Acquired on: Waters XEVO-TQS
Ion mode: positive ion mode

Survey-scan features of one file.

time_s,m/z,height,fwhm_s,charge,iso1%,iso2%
343,167.129,8.7e5,51,-,-,-
343,465.969,7.7e5,47,-,-,-
346,123.606,1.8e6,38,-,-,-
349,165.081,3.0e6,54,-,-,-
349,341.607,1.0e6,32,-,-,-
349,147.160,7.7e5,35,-,-,-
352,140.695,1.0e6,35,-,-,-
352,268.193,9.0e5,47,-,-,-
352,343.784,7.8e5,32,-,-,-
352,281.635,7.2e5,25,-,-,-
355,165.273,1.7e6,32,-,-,-
355,465.713,1.1e6,22,-,-,-
355,118.998,9.6e5,54,-,-,-
355,164.249,8.4e5,19,-,-,-
355,358.761,8.3e5,28,-,-,-
359,165.017,3.5e6,51,-,-,-
359,164.825,3.0e6,63,-,-,-
359,124.054,2.8e6,73,-,-,-
359,395.308,2.6e6,16,-,-,-
359,164.697,2.1e6,66,-,-,-
359,122.902,1.4e6,19,-,-,-
359,123.542,1.3e6,47,-,-,-
359,166.937,1.2e6,25,-,-,-
359,183.131,1.1e6,44,-,-,-
359,394.604,8.3e5,28,-,-,-
359,166.553,6.8e5,25,-,-,-
362,164.889,3.9e6,57,-,-,-
362,122.838,1.0e6,25,-,-,-
362,428.846,6.3e5,25,-,-,-
365,165.145,2.9e6,63,-,-,-
365,164.761,2.4e6,70,-,-,-
365,165.209,2.2e6,63,-,-,-
365,313.701,1.1e6,13,-,-,-
365,165.657,1.1e6,19,-,-,-
365,507.701,9.8e5,19,-,-,-
365,422.318,9.0e5,19,-,-,-
365,233.887,8.4e5,16,-,-,-
368,124.118,3.1e6,38,-,-,-
368,123.990,2.6e6,51,-,-,-
368,166.809,1.6e6,51,-,-,-
368,184.219,1.3e6,19,-,-,-
368,167.065,1.0e6,32,-,-,-
368,147.032,9.6e5,35,-,-,-
368,183.579,9.2e5,19,-,-,-
368,183.835,7.5e5,25,-,-,-
368,119.254,7.1e5,44,-,-,-
371,250.336,9.4e5,28,-,-,-
374,358.825,1.1e6,19,-,-,-
378,123.926,2.2e6,66,-,-,-
378,182.683,1.6e6,13,-,-,-
378,165.913,1.1e6,44,-,-,-
378,146.840,9.4e5,54,-,-,-
381,123.734,2.5e6,60,-,-,-
381,164.569,2.1e6,73,-,-,-
381,165.337,1.3e6,41,-,-,-
381,183.195,1.2e6,13,-,-,-
384,158.297,3.4e6,25,-,-,-
384,140.759,3.2e6,28,-,-,-
384,124.182,2.5e6,41,-,-,-
384,123.862,2.0e6,73,-,-,-
384,254.752,1.8e6,16,-,-,-
384,180.250,1.7e6,19,-,-,-
384,171.866,1.7e6,41,-,-,-
384,179.290,1.7e6,41,-,-,-
384,171.546,1.5e6,38,-,-,-
384,214.621,1.4e6,32,-,-,-
384,372.842,1.3e6,35,-,-,-
384,183.003,1.2e6,44,-,-,-
387,97.876,5.8e6,28,-,-,-
387,256.929,5.2e6,28,-,-,-
387,97.620,4.9e6,25,-,-,-
387,256.993,4.6e6,25,-,-,-
387,200.156,4.6e6,32,-,-,-
387,139.159,4.4e6,32,-,-,-
387,256.737,4.3e6,25,-,-,-
387,255.520,4.2e6,35,-,-,-
387,256.609,4.0e6,32,-,-,-
387,199.836,3.9e6,35,-,-,-
387,138.711,3.9e6,38,-,-,-
387,199.580,3.9e6,35,-,-,-
387,98.196,3.9e6,28,-,-,-
387,181.339,3.8e6,32,-,-,-
387,200.220,3.7e6,35,-,-,-
387,255.840,3.7e6,32,-,-,-
387,255.904,3.4e6,32,-,-,-
387,255.712,3.4e6,32,-,-,-
387,141.015,3.2e6,32,-,-,-
387,140.695,3.2e6,28,-,-,-
387,138.583,3.1e6,32,-,-,-
387,255.776,3.1e6,22,-,-,-
387,98.260,3.1e6,32,-,-,-
387,255.584,3.0e6,35,-,-,-
387,199.196,2.9e6,32,-,-,-
387,140.567,2.9e6,32,-,-,-
387,138.519,2.6e6,38,-,-,-
387,213.917,2.6e6,32,-,-,-
387,199.516,2.5e6,35,-,-,-
387,142.039,2.2e6,16,-,-,-
387,180.186,2.2e6,22,-,-,-
387,172.058,2.1e6,25,-,-,-
